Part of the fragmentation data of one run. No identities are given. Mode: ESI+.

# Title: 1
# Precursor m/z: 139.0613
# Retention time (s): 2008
| m/z | intensità |
| ---: | ---: |
| 57.936 | 28 |
| 69.045 | 50 |
| 98.962 | 3 |
| 111.066 | 7 |
| 112.050 | 4 |
| 115.964 | 30 |
| 116.972 | 100 |
| 121.039 | 3 |
| 131.974 | 4 |
| 139.061 | 58 |
END

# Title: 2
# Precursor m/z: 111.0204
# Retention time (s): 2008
| m/z | intensità |
| ---: | ---: |
| 69.071 | 4 |
| 78.995 | 3 |
| 87.004 | 7 |
| 88.005 | 49 |
| 96.010 | 2 |
| 97.010 | 100 |
| 106.015 | 17 |
| 111.021 | 6 |
END

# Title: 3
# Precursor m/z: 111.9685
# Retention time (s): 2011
| m/z | intensità |
| ---: | ---: |
| 70.943 | 29 |
| 88.005 | 4 |
| 88.953 | 33 |
| 89.002 | 42 |
| 97.010 | 9 |
| 98.008 | 100 |
| 106.963 | 20 |
| 107.001 | 2 |
| 107.013 | 16 |
| 111.969 | 5 |
END

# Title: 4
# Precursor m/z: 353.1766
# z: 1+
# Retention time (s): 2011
| m/z | intensità |
| ---: | ---: |
| 63.982 | 5 |
| 189.824 | 6 |
| 283.102 | 6 |
| 306.936 | 6 |
| 331.134 | 13 |
| 333.116 | 6 |
| 333.150 | 32 |
| 335.166 | 100 |
| 353.176 | 50 |
END

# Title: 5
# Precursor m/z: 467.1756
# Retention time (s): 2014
| m/z | intensità |
| ---: | ---: |
| 134.974 | 5 |
| 137.990 | 4 |
| 179.000 | 17 |
| 201.053 | 4 |
| 205.016 | 7 |
| 317.176 | 8 |
| 361.202 | 11 |
| 387.218 | 100 |
| 387.265 | 7 |
| 467.175 | 8 |
END

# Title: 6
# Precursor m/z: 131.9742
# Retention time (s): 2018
| m/z | intensità |
| ---: | ---: |
| 62.930 | 43 |
| 86.097 | 37 |
| 88.005 | 48 |
| 89.002 | 17 |
| 90.904 | 93 |
| 97.010 | 100 |
| 98.008 | 55 |
| 106.015 | 22 |
| 121.966 | 64 |
| 126.924 | 26 |
END

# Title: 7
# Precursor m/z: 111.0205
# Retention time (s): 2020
| m/z | intensità |
| ---: | ---: |
| 55.055 | 5 |
| 69.071 | 15 |
| 78.995 | 4 |
| 87.005 | 7 |
| 88.005 | 50 |
| 96.010 | 3 |
| 97.010 | 100 |
| 106.015 | 18 |
| 111.021 | 5 |
END

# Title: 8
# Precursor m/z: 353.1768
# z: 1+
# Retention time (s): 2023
| m/z | intensità |
| ---: | ---: |
| 237.058 | 5 |
| 255.067 | 14 |
| 281.099 | 3 |
| 285.130 | 3 |
| 331.135 | 7 |
| 333.151 | 24 |
| 335.166 | 100 |
| 351.162 | 5 |
| 353.177 | 56 |
END

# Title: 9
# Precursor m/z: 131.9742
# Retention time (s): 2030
| m/z | intensità |
| ---: | ---: |
| 62.930 | 47 |
| 86.097 | 31 |
| 88.005 | 30 |
| 90.904 | 100 |
| 97.010 | 77 |
| 98.008 | 40 |
| 106.015 | 17 |
| 108.914 | 21 |
| 121.966 | 49 |
| 126.924 | 22 |
END

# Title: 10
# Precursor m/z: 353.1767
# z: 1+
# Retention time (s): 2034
| m/z | intensità |
| ---: | ---: |
| 255.067 | 5 |
| 259.062 | 4 |
| 281.099 | 4 |
| 283.113 | 4 |
| 285.130 | 4 |
| 331.134 | 12 |
| 333.151 | 23 |
| 335.166 | 100 |
| 351.162 | 7 |
| 353.177 | 86 |
END

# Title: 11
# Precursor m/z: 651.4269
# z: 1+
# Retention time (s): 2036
| m/z | intensità |
| ---: | ---: |
| 89.060 | 5 |
| 92.013 | 6 |
| 133.085 | 4 |
| 331.137 | 4 |
| 333.150 | 12 |
| 335.166 | 90 |
| 351.159 | 4 |
| 353.177 | 100 |
| 354.181 | 4 |
| 651.425 | 6 |
END

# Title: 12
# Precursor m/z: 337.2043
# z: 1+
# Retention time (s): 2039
| m/z | intensità |
| ---: | ---: |
| 80.926 | 7 |
| 92.012 | 10 |
| 206.755 | 8 |
| 261.101 | 20 |
| 288.239 | 9 |
| 319.195 | 35 |
| 337.204 | 100 |
END

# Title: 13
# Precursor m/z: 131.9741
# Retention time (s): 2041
| m/z | intensità |
| ---: | ---: |
| 62.930 | 51 |
| 86.097 | 44 |
| 88.005 | 43 |
| 89.002 | 22 |
| 90.904 | 79 |
| 97.010 | 100 |
| 98.008 | 48 |
| 106.015 | 18 |
| 121.966 | 63 |
| 126.924 | 22 |
END

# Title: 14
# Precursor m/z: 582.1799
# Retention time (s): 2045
| m/z | intensità |
| ---: | ---: |
| 89.060 | 22 |
| 92.012 | 15 |
| 233.069 | 10 |
| 251.080 | 11 |
| 277.098 | 10 |
| 481.260 | 10 |
| 491.031 | 23 |
| 525.286 | 13 |
| 569.311 | 20 |
| 582.179 | 100 |
END

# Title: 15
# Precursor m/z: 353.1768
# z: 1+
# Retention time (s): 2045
| m/z | intensità |
| ---: | ---: |
| 191.033 | 4 |
| 214.940 | 14 |
| 233.080 | 100 |
| 240.955 | 6 |
| 297.019 | 8 |
| 331.135 | 6 |
| 333.151 | 11 |
| 335.166 | 54 |
| 351.164 | 7 |
| 353.177 | 50 |
END

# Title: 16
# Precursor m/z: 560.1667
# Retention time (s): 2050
| m/z | intensità |
| ---: | ---: |
| 89.060 | 16 |
| 133.086 | 9 |
| 163.027 | 7 |
| 207.054 | 12 |
| 233.070 | 7 |
| 251.080 | 7 |
| 277.096 | 10 |
| 443.797 | 7 |
| 491.029 | 11 |
| 560.166 | 100 |
END

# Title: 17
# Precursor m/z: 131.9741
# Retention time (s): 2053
| m/z | intensità |
| ---: | ---: |
| 62.930 | 77 |
| 86.097 | 34 |
| 88.005 | 47 |
| 90.904 | 93 |
| 97.010 | 100 |
| 98.008 | 45 |
| 99.004 | 28 |
| 100.025 | 28 |
| 121.966 | 90 |
| 122.019 | 63 |
END

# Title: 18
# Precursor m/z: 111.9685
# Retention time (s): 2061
| m/z | intensità |
| ---: | ---: |
| 70.943 | 28 |
| 88.953 | 27 |
| 89.002 | 49 |
| 92.011 | 5 |
| 97.010 | 9 |
| 98.008 | 100 |
| 106.015 | 3 |
| 106.963 | 18 |
| 107.013 | 22 |
| 111.969 | 6 |
END

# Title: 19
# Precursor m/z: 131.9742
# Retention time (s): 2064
| m/z | intensità |
| ---: | ---: |
| 62.930 | 40 |
| 86.097 | 32 |
| 88.005 | 38 |
| 89.002 | 22 |
| 90.904 | 100 |
| 97.010 | 92 |
| 98.008 | 40 |
| 106.015 | 23 |
| 121.966 | 56 |
| 126.924 | 20 |
END

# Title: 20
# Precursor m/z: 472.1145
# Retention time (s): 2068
| m/z | intensità |
| ---: | ---: |
| 161.065 | 9 |
| 163.027 | 5 |
| 174.073 | 4 |
| 183.077 | 4 |
| 207.054 | 11 |
| 233.069 | 7 |
| 236.149 | 5 |
| 251.080 | 8 |
| 304.017 | 4 |
| 472.114 | 100 |
END

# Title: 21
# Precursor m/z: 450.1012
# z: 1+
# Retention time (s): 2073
| m/z | intensità |
| ---: | ---: |
| 92.012 | 6 |
| 161.064 | 10 |
| 163.028 | 9 |
| 207.054 | 11 |
| 404.126 | 7 |
| 421.133 | 6 |
| 422.134 | 16 |
| 427.142 | 26 |
| 445.149 | 16 |
| 450.101 | 100 |
END

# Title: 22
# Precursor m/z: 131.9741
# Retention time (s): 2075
| m/z | intensità |
| ---: | ---: |
| 62.930 | 55 |
| 86.097 | 35 |
| 88.005 | 37 |
| 89.002 | 20 |
| 90.904 | 60 |
| 97.010 | 100 |
| 98.008 | 50 |
| 106.015 | 23 |
| 115.964 | 16 |
| 121.966 | 52 |
END

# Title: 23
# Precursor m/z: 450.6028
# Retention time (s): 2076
| m/z | intensità |
| ---: | ---: |
| 139.051 | 32 |
| 161.064 | 52 |
| 163.027 | 42 |
| 207.054 | 51 |
| 233.070 | 35 |
| 422.135 | 66 |
| 427.140 | 100 |
| 428.141 | 39 |
| 445.153 | 36 |
| 446.149 | 79 |
END

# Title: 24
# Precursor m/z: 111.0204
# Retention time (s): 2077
| m/z | intensità |
| ---: | ---: |
| 69.071 | 3 |
| 78.995 | 3 |
| 79.000 | 2 |
| 87.004 | 4 |
| 88.005 | 50 |
| 96.010 | 2 |
| 97.010 | 100 |
| 106.015 | 19 |
| 111.021 | 5 |
END

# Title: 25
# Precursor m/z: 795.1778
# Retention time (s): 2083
| m/z | intensità |
| ---: | ---: |
| 60.080 | 5 |
| 152.839 | 6 |
| 161.204 | 6 |
| 335.124 | 18 |
| 483.340 | 11 |
| 494.778 | 8 |
| 681.409 | 12 |
| 792.286 | 10 |
| 795.177 | 100 |
END

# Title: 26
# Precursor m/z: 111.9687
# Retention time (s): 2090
| m/z | intensità |
| ---: | ---: |
| 70.943 | 23 |
| 79.997 | 3 |
| 88.005 | 6 |
| 88.953 | 28 |
| 89.002 | 47 |
| 97.010 | 8 |
| 98.008 | 100 |
| 106.963 | 15 |
| 107.013 | 19 |
| 111.969 | 4 |
END

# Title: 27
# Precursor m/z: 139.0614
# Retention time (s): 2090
| m/z | intensità |
| ---: | ---: |
| 57.936 | 25 |
| 69.046 | 39 |
| 98.962 | 3 |
| 111.067 | 5 |
| 112.051 | 4 |
| 115.964 | 31 |
| 116.972 | 100 |
| 121.051 | 4 |
| 133.974 | 2 |
| 139.061 | 51 |
END

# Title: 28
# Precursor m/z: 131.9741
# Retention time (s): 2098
| m/z | intensità |
| ---: | ---: |
| 62.930 | 88 |
| 86.097 | 69 |
| 88.005 | 52 |
| 89.002 | 24 |
| 90.904 | 77 |
| 97.010 | 91 |
| 98.008 | 53 |
| 106.015 | 16 |
| 115.964 | 30 |
| 121.966 | 100 |
END

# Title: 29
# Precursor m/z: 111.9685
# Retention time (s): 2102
| m/z | intensità |
| ---: | ---: |
| 70.943 | 22 |
| 79.997 | 3 |
| 88.005 | 4 |
| 88.953 | 24 |
| 89.002 | 45 |
| 97.010 | 6 |
| 98.008 | 100 |
| 106.963 | 19 |
| 107.013 | 18 |
| 111.968 | 5 |
END

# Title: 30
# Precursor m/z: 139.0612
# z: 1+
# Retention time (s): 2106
| m/z | intensità |
| ---: | ---: |
| 57.936 | 24 |
| 69.045 | 41 |
| 69.070 | 3 |
| 98.962 | 5 |
| 111.067 | 4 |
| 115.964 | 27 |
| 116.972 | 100 |
| 121.040 | 2 |
| 121.051 | 2 |
| 139.061 | 50 |
END

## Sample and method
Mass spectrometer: Q Exactive
Study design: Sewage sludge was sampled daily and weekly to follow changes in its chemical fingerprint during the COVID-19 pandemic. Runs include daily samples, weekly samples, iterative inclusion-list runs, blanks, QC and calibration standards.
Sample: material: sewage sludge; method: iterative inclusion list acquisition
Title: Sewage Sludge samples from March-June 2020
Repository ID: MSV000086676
